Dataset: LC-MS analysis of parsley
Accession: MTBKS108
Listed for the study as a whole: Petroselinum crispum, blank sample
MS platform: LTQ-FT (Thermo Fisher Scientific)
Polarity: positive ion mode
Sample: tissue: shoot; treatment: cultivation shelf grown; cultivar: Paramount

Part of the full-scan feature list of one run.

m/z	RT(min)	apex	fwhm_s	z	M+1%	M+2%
456.0713	37.34	6.1e4	19	1	44	-
623.2084	37.34	5.4e4	11	-	-	-
464.2121	37.34	5.2e4	23	-	-	-
940.4416	37.34	4.9e4	11	-	-	-
430.1197	37.34	4.8e4	19	-	-	-
716.2600	37.34	4.5e4	26	-	-	-
434.2002	37.34	3.6e4	30	-	-	-
271.1177	37.34	3.3e4	14	-	-	-
675.7504	37.34	3.1e4	54	-	-	-
445.1623	37.34	2.7e4	23	-	-	-
615.2509	37.38	8.1e4	22	-	-	-
843.0968	37.38	4.7e4	140	-	-	-
393.1522	37.38	3.5e4	18	-	-	-
748.6396	37.38	3.2e4	27	-	-	-
561.1913	37.38	3.1e4	30	-	-	-
1127.6268	37.44	3.8e4	25	-	-	-
896.3409	37.44	3.2e4	19	-	-	-
423.1786	37.50	1.2e5	20	1	23	-
425.0920	37.50	7.4e4	29	-	-	-
818.3264	37.50	7.0e4	17	-	-	-
494.1879	37.50	6.9e4	22	-	-	-
876.3704	37.50	5.4e4	14	-	-	-
338.1054	37.56	2.1e5	18	-	-	-
820.3426	37.56	2.0e5	13	1	39	-
1052.2713	37.56	1.3e5	14	-	-	-
320.0949	37.56	1.3e5	18	-	-	-
692.2582	37.56	1.1e5	18	1	38	-
465.2328	37.56	1.1e5	29	-	-	-
337.1492	37.56	9.0e4	24	-	-	-
894.3256	37.56	6.9e4	17	-	-	-
354.1759	37.56	4.8e4	33	-	-	-
283.1172	37.56	4.6e4	23	-	-	-
967.4183	37.56	4.4e4	152	-	-	-
319.1388	37.56	4.3e4	29	-	-	-
482.2594	37.63	1.6e5	25	-	-	-
796.3423	37.63	1.6e5	17	-	-	-
874.3544	37.63	1.2e5	13	-	-	-
449.1066	37.63	5.1e4	21	-	-	-
614.7400	37.63	3.8e4	73	-	-	-
321.0841	37.63	3.0e4	33	-	-	-
447.2229	37.68	1.3e5	13	-	-	-
314.1055	37.68	9.0e4	22	-	-	-
333.1905	37.68	6.7e4	25	-	-	-
478.1924	37.68	6.3e4	25	-	-	-
458.2592	37.72	2.0e5	18	-	-	-
452.1907	37.72	6.8e4	13	-	-	-
339.0929	37.79	1.0e5	39	-	-	-
454.2266	37.79	4.3e4	48	-	-	-
225.0971	37.79	2.5e4	100	-	-	-
371.2061	37.86	1.2e5	16	-	-	-
412.2174	37.86	1.1e5	16	-	-	-
344.1339	37.86	7.6e4	37	-	-	-
611.1624	37.86	4.9e4	16	-	-	-
439.1799	37.86	3.8e4	16	-	-	-
601.1829	37.86	2.9e4	16	-	-	-
198.1850	37.86	2.7e4	313	-	-	-
327.1077	37.86	2.4e4	32	-	-	-
348.2012	37.94	4.8e4	59	-	-	-
452.2134	37.99	9.1e4	20	-	-	-
417.1751	37.99	8.1e4	20	-	-	-
497.2226	37.99	3.7e4	22	-	-	-
404.1546	37.99	2.8e4	27	-	-	-
1453.3395	38.06	1.8e5	16	-	-	-
479.1185	38.06	1.2e5	25	1	24	-
317.0653	38.06	5.2e4	16	-	-	-
445.1642	38.06	4.9e4	17	-	-	-
427.1226	38.06	4.8e4	23	-	-	-
631.2318	38.06	3.5e4	17	-	-	-
821.1134	38.06	3.4e4	16	1	81	-
677.0200	38.06	3.2e4	36	-	-	-
399.1661	38.06	2.9e4	20	-	-	-
1124.1074	38.06	2.5e4	14	-	-	-
625.1770	38.06	2.4e4	17	-	-	-
376.2331	38.06	2.2e4	27	-	-	-
1247.3669	38.10	7.2e4	16	-	-	-
765.1265	38.10	5.4e4	13	-	-	-
377.1459	38.10	3.7e4	16	-	-	-
751.1291	38.10	2.8e4	13	-	-	-
313.1644	38.10	2.6e4	53	-	-	-
726.9689	38.10	2.5e4	16	2	50	-
556.2388	38.15	2.2e5	30	1	32	-
562.0732	38.15	3.9e4	58	-	-	-
341.1382	38.15	3.8e4	32	-	-	-
563.8358	38.15	2.5e4	17	-	-	-
389.2174	38.20	1.0e5	38	-	-	-
406.2436	38.20	9.3e4	20	-	-	-
701.2647	38.20	5.7e4	24	-	-	-
382.2070	38.20	4.4e4	24	-	-	-
484.2750	38.20	3.9e4	22	-	-	-
209.1536	38.20	3.5e4	20	-	-	-
805.4041	38.28	4.8e4	14	-	-	-
741.2020	38.33	1.5e5	16	-	-	-
479.1865	38.33	1.1e5	19	-	-	-
898.4835	38.33	1.1e5	16	-	-	-
337.1492	38.33	8.7e4	24	-	-	-
486.2899	38.33	8.6e4	19	-	-	-
354.1000	38.33	7.6e4	19	-	-	-
365.1809	38.33	7.2e4	22	-	-	-
463.2142	38.33	6.3e4	19	-	-	-
283.1175	38.33	4.6e4	24	-	-	-
614.7384	38.33	3.9e4	19	-	-	-
259.0819	38.33	3.8e4	11	-	-	-
750.1986	38.33	3.8e4	24	-	-	-
494.1429	38.33	3.5e4	16	-	-	-
612.6444	38.33	3.4e4	54	-	-	-
363.1648	38.33	3.3e4	24	-	-	-
485.2237	38.38	1.8e5	25	-	-	-
549.1248	38.38	4.3e4	18	-	-	-
319.1384	38.38	3.6e4	16	-	-	-
381.1399	38.38	3.4e4	16	-	-	-
485.1680	38.38	3.3e4	21	-	-	-
525.2205	38.38	2.6e4	16	-	-	-
847.0715	38.38	2.5e4	45	-	-	-
595.1644	38.47	6.1e4	20	-	-	-
501.1607	38.47	3.4e4	18	-	-	-
307.0927	38.47	2.4e4	39	-	-	-
346.1489	38.54	1.2e5	24	-	-	-
561.2088	38.54	6.7e4	22	-	-	-
521.2579	38.54	6.2e4	18	-	-	-
329.1225	38.54	4.4e4	24	-	-	-
315.1802	38.62	1.1e5	17	-	-	-
350.2172	38.62	9.7e4	17	-	-	-
381.1757	38.62	3.0e4	26	-	-	-
498.1540	38.69	1.3e5	24	1	23	-
325.1392	38.69	1.1e5	17	-	-	-
451.1573	38.69	9.4e4	12	-	-	-
435.1841	38.69	6.6e4	21	-	-	-
465.2328	38.69	5.0e4	17	-	-	-
491.2124	38.69	2.7e4	24	-	-	-
501.2156	38.76	2.0e5	17	-	-	-
281.1591	38.76	1.7e5	15	-	-	-
518.2441	38.76	1.2e5	17	-	-	-
413.2011	38.76	1.0e5	15	-	-	-
339.0924	38.76	7.9e4	71	-	-	-
526.2497	38.76	5.4e4	33	-	-	-
773.2170	38.76	5.3e4	11	-	-	-
523.1994	38.76	4.3e4	15	-	-	-
560.3212	38.76	2.8e4	40	-	-	-
816.4218	38.82	8.4e4	16	-	-	-
518.8372	38.82	2.3e4	75	-	-	-
519.2413	38.87	1.9e5	20	1	27	-
535.1081	38.87	1.8e5	20	-	-	-
959.6805	38.87	3.9e4	73	-	-	-
885.4323	38.91	2.0e5	16	1	49	-
207.1378	38.91	2.0e5	20	1	15	-
404.2276	38.91	1.8e5	20	1	18	-
225.1484	38.91	1.5e5	20	-	-	-
550.1754	38.91	1.3e5	25	-	-	-
919.3442	38.91	1.3e5	16	-	-	-
369.1905	38.91	1.1e5	37	-	-	-
425.1585	38.91	9.0e4	20	-	-	-
533.1498	38.91	8.8e4	29	-	-	-
517.7175	38.91	5.8e4	82	-	-	-
481.1370	38.91	5.8e4	32	-	-	-
795.3792	38.91	5.6e4	12	-	-	-
811.3490	38.91	5.5e4	12	-	-	-
507.2067	38.91	5.2e4	53	-	-	-
1120.6046	38.91	5.0e4	99	-	-	-
409.1822	38.91	4.9e4	16	-	-	-
962.2434	38.91	4.9e4	163	-	-	-
750.2041	38.91	4.6e4	75	-	-	-
516.9720	38.91	4.3e4	203	-	-	-
248.1645	38.91	4.0e4	16	-	-	-
610.5638	38.91	2.6e4	42	-	-	-
249.2057	38.91	2.3e4	46	-	-	-
400.2173	38.96	2.0e5	20	-	-	-
480.2436	38.96	1.8e5	20	-	-	-
613.2499	38.96	1.6e5	20	-	-	-
786.4118	38.96	1.5e5	16	-	-	-
509.2227	38.96	1.3e5	32	1	24	-
813.2075	38.96	1.2e5	20	1	31	-
866.4410	38.96	1.1e5	13	-	-	-
425.0925	38.96	7.2e4	40	-	-	-
445.2080	38.96	7.0e4	23	1	18	-
295.1020	38.96	5.7e4	24	-	-	-
849.4172	38.96	5.6e4	9	-	-	-
562.9530	38.96	5.2e4	194	-	-	-
843.0972	38.96	4.6e4	68	-	-	-
383.1913	38.96	4.2e4	17	-	-	-
485.1982	38.96	3.3e4	15	-	-	-
648.2849	39.02	6.4e4	20	-	-	-
681.1628	39.02	5.3e4	17	-	-	-
407.1910	39.02	3.0e4	20	-	-	-
389.2189	39.09	1.4e5	11	-	-	-
465.2322	39.09	6.7e4	14	-	-	-
479.2127	39.09	6.2e4	23	-	-	-
515.1395	39.09	4.2e4	25	-	-	-
609.2762	39.09	2.8e4	20	-	-	-
492.2006	39.15	6.2e4	29	-	-	-
565.1202	39.15	6.2e4	12	-	-	-
483.1965	39.15	4.2e4	29	-	-	-
381.1382	39.15	2.7e4	24	-	-	-
497.2593	39.20	7.7e4	15	-	-	-
483.1319	39.20	2.9e4	15	-	-	-
516.2637	39.24	1.2e5	45	1	22	-
549.1241	39.24	7.4e4	24	-	-	-
517.2006	39.24	5.0e4	19	-	-	-
329.1582	39.24	2.4e4	11	-	-	-
518.4645	39.24	2.2e4	61	-	-	-
323.1335	39.29	5.2e4	25	-	-	-
557.2769	39.29	3.6e4	26	-	-	-
679.2222	39.34	2.2e5	21	1	33	-
340.1599	39.34	8.1e4	25	-	-	-
520.2150	39.34	4.4e4	14	-	-	-
249.0602	39.34	3.9e4	25	-	-	-
714.2592	39.34	3.7e4	19	-	-	-
340.1027	39.34	3.6e4	29	-	-	-
352.1595	39.34	3.0e4	25	-	-	-
505.1916	39.34	2.4e4	16	-	-	-
435.1878	39.34	2.3e4	16	-	-	-
416.2483	39.42	8.8e4	16	-	-	-
444.2792	39.42	4.5e4	13	-	-	-
522.2201	39.42	4.2e4	21	-	-	-
549.2893	39.42	3.9e4	21	-	-	-
524.2352	39.42	3.3e4	18	-	-	-
427.0868	39.47	8.6e4	30	-	-	-
485.1294	39.47	7.8e4	24	-	-	-
357.1173	39.47	3.1e4	13	-	-	-
699.2629	39.47	2.7e4	13	-	-	-
511.2384	39.51	1.3e5	18	1	21	-
406.2428	39.51	1.2e5	18	1	26	-
227.1642	39.51	6.8e4	13	-	-	-
434.2746	39.51	5.3e4	18	-	-	-
431.1548	39.51	4.2e4	24	-	-	-
339.1640	39.51	2.9e4	27	-	-	-
480.1700	39.51	2.6e4	29	-	-	-
717.2762	39.56	4.9e4	33	1	35	-
967.4289	39.56	3.9e4	19	-	-	-
631.2607	39.60	1.8e5	21	1	34	-
675.7472	39.60	3.5e4	35	-	-	-
487.2145	39.60	2.2e4	11	-	-	-
447.2219	39.64	7.9e4	18	-	-	-
295.1020	39.64	6.1e4	18	-	-	-
613.2500	39.64	4.6e4	21	-	-	-
478.2279	39.64	3.6e4	19	-	-	-
526.2164	39.64	3.1e4	24	-	-	-
329.1603	39.64	2.2e4	19	-	-	-
491.1904	39.70	1.9e5	18	-	-	-
400.2179	39.70	1.6e5	15	-	-	-
390.1398	39.70	6.7e4	31	-	-	-
588.2486	39.70	5.6e4	27	-	-	-
474.1923	39.70	3.3e4	19	-	-	-
309.1905	39.74	1.2e5	42	-	-	-
443.2972	39.74	8.2e4	14	-	-	-
404.1178	39.74	7.1e4	27	-	-	-
387.0927	39.74	6.2e4	27	-	-	-
399.2007	39.74	4.7e4	23	-	-	-
381.1747	39.74	4.0e4	46	-	-	-
435.2199	39.74	3.6e4	26	-	-	-
398.2021	39.74	3.0e4	15	-	-	-
570.2136	39.74	2.4e4	32	-	-	-
813.2120	39.82	5.6e4	15	-	-	-
430.2647	39.82	5.4e4	33	1	31	-
519.2117	39.82	4.5e4	50	-	-	-
458.2947	39.82	4.3e4	36	-	-	-
288.1438	39.82	3.7e4	12	-	-	-
651.2476	39.82	2.4e4	37	-	-	-
413.1075	39.87	2.2e5	28	1	19	-
562.1759	39.87	9.9e4	21	1	23	-
384.2224	39.87	8.7e4	17	-	-	-
367.1961	39.87	8.5e4	25	-	-	-
621.1803	39.87	7.9e4	17	-	-	-
323.2065	39.87	3.4e4	62	-	-	-
433.1704	39.95	5.5e4	25	-	-	-
420.1875	39.95	3.4e4	17	-	-	-
481.1337	39.95	2.9e4	41	-	-	-
522.2204	40.02	1.6e5	17	-	-	-
556.2379	40.02	8.8e4	21	1	52	-
503.1905	40.02	4.5e4	25	-	-	-
591.1921	40.02	2.4e4	25	-	-	-
491.2228	40.02	2.2e4	21	-	-	-
441.2328	40.09	1.4e5	21	-	-	-
521.2014	40.09	9.3e4	17	-	-	-
425.1440	40.09	8.0e4	21	-	-	-
447.2229	40.09	7.9e4	21	-	-	-
463.2170	40.09	5.7e4	33	-	-	-
534.2101	40.09	5.6e4	17	-	-	-
1120.6122	40.09	3.5e4	60	-	-	-
967.4143	40.09	3.3e4	33	-	-	-
447.1136	40.16	8.0e4	29	-	-	-
434.2011	40.16	5.4e4	16	-	-	-
380.1912	40.23	1.7e5	20	-	-	-
345.1542	40.23	1.4e5	20	-	-	-
349.1389	40.23	3.0e4	25	-	-	-
432.1858	40.29	1.5e5	20	-	-	-
348.2010	40.29	5.1e4	20	-	-	-
706.2352	40.36	7.4e4	17	-	-	-
475.2174	40.43	3.5e4	20	-	-	-
389.1808	40.43	2.4e4	43	-	-	-
430.1343	40.51	2.3e5	31	-	-	-
465.2329	40.51	1.7e5	18	-	-	-
772.3241	40.51	1.1e5	16	-	-	-
511.2374	40.51	1.0e5	27	-	-	-
395.0966	40.51	1.0e5	31	-	-	-
453.2291	40.51	6.0e4	26	-	-	-
451.0646	40.51	4.3e4	31	-	-	-
561.1959	40.51	3.7e4	45	-	-	-
481.1347	40.51	3.1e4	84	-	-	-
610.5667	40.51	3.1e4	51	-	-	-
1127.6482	40.51	2.9e4	30	-	-	-
553.1762	40.57	8.7e4	22	-	-	-
698.1717	40.57	8.2e4	22	-	-	-
479.1024	40.57	6.1e4	22	-	-	-
451.1775	40.57	6.0e4	22	-	-	-
843.0961	40.57	5.9e4	156	-	-	-
964.8269	40.57	4.7e4	111	-	-	-
612.6487	40.57	3.8e4	34	-	-	-
673.2171	40.57	3.0e4	61	-	-	-
687.2273	40.57	3.0e4	13	-	-	-
483.7232	40.57	2.5e4	39	-	-	-
669.2943	40.63	1.5e5	27	1	26	-
340.1025	40.63	1.3e5	30	1	17	-
497.1137	40.63	1.3e5	22	-	-	-
361.0891	40.63	1.2e5	31	-	-	-
967.4006	40.63	1.1e5	38	-	-	-
683.2148	40.63	1.1e5	27	1	29	-
249.0603	40.63	8.3e4	31	-	-	-
368.1910	40.63	8.2e4	27	-	-	-
484.2758	40.63	7.0e4	18	-	-	-
667.2410	40.63	6.5e4	22	-	-	-
627.2494	40.63	5.9e4	18	-	-	-
345.1158	40.63	5.9e4	34	-	-	-
614.7407	40.63	5.0e4	194	-	-	-
968.3903	40.63	4.7e4	13	-	-	-
418.0776	40.63	4.2e4	31	-	-	-
562.0720	40.63	3.7e4	72	-	-	-
1124.1114	40.63	3.3e4	39	-	-	-
458.1864	40.63	3.0e4	13	-	-	-
613.6942	40.63	2.7e4	26	-	-	-
607.2019	40.67	7.4e4	50	-	-	-
439.2173	40.67	7.4e4	18	-	-	-
231.0498	40.67	7.3e4	27	-	-	-
615.2664	40.67	5.1e4	26	-	-	-
461.1998	40.67	4.0e4	18	-	-	-
452.1886	40.67	3.9e4	58	-	-	-
551.2101	40.67	3.9e4	14	-	-	-
677.0248	40.67	3.7e4	201	-	-	-
417.0713	40.67	3.5e4	27	-	-	-
518.0897	40.67	2.2e4	61	-	-	-
507.2078	40.73	8.2e4	14	-	-	-
431.1353	40.73	4.0e4	27	-	-	-
410.2023	40.73	3.8e4	19	-	-	-
393.1751	40.80	1.4e5	26	-	-	-
436.2180	40.80	4.7e4	24	-	-	-
420.1792	40.80	4.5e4	26	-	-	-
471.1139	40.80	4.4e4	22	-	-	-
566.2796	40.80	4.1e4	16	-	-	-
462.2340	40.80	3.2e4	26	-	-	-
517.2276	40.87	2.2e5	16	-	-	-
455.1316	40.87	6.0e4	26	-	-	-
465.2329	40.94	1.7e5	21	-	-	-
909.4909	40.94	4.7e4	26	-	-	-
513.1596	41.00	1.7e5	27	1	31	-
472.2750	41.00	1.7e5	38	1	26	-
530.1863	41.00	1.4e5	23	1	25	-
479.2111	41.00	8.5e4	17	-	-	-
295.1021	41.00	7.7e4	27	-	-	-
614.3045	41.00	7.1e4	16	-	-	-
441.1030	41.00	6.3e4	26	-	-	-
506.1633	41.00	5.4e4	69	-	-	-
325.1857	41.00	4.8e4	26	-	-	-
501.1748	41.00	4.6e4	35	-	-	-
500.3013	41.00	2.7e4	34	-	-	-
416.2111	41.00	2.6e4	21	-	-	-
485.1988	41.00	2.5e4	38	-	-	-
385.1853	41.07	2.3e5	23	-	-	-
247.0963	41.07	5.8e4	23	-	-	-
488.2126	41.07	5.5e4	19	-	-	-
321.0812	41.07	5.3e4	19	-	-	-
347.1697	41.25	8.1e4	27	-	-	-
647.2141	41.25	5.2e4	17	-	-	-
359.1694	41.25	2.9e4	27	-	-	-
225.0972	41.25	2.3e4	57	-	-	-
373.1126	41.31	2.2e5	27	-	-	-
681.1660	41.31	1.9e5	21	-	-	-
363.1799	41.31	1.8e5	23	-	-	-
412.2180	41.31	1.1e5	17	-	-	-
542.2587	41.31	1.0e5	17	-	-	-
525.2338	41.31	9.8e4	17	-	-	-
415.1229	41.31	9.1e4	31	-	-	-
345.1691	41.31	8.9e4	17	-	-	-
432.1499	41.31	8.0e4	27	-	-	-
633.2781	41.31	4.7e4	21	-	-	-
658.2273	41.31	3.1e4	34	-	-	-
538.2848	41.31	2.8e4	17	-	-	-
570.2746	41.38	1.1e5	16	-	-	-
507.2049	41.38	8.6e4	21	-	-	-
387.2009	41.38	8.3e4	25	-	-	-
413.1439	41.38	5.0e4	34	-	-	-
183.0862	41.38	4.1e4	101	-	-	-
611.1609	41.45	1.7e5	16	-	-	-
463.2167	41.45	1.1e5	18	1	39	-
509.1784	41.45	8.0e4	22	-	-	-
444.2429	41.45	5.3e4	16	-	-	-
467.2486	41.51	1.7e5	18	-	-	-
465.2328	41.51	1.4e5	32	1	25	-
458.2595	41.51	8.3e4	14	-	-	-
609.2745	41.51	7.9e4	14	-	-	-
383.2064	41.51	5.9e4	22	-	-	-
484.2743	41.51	4.9e4	26	-	-	-
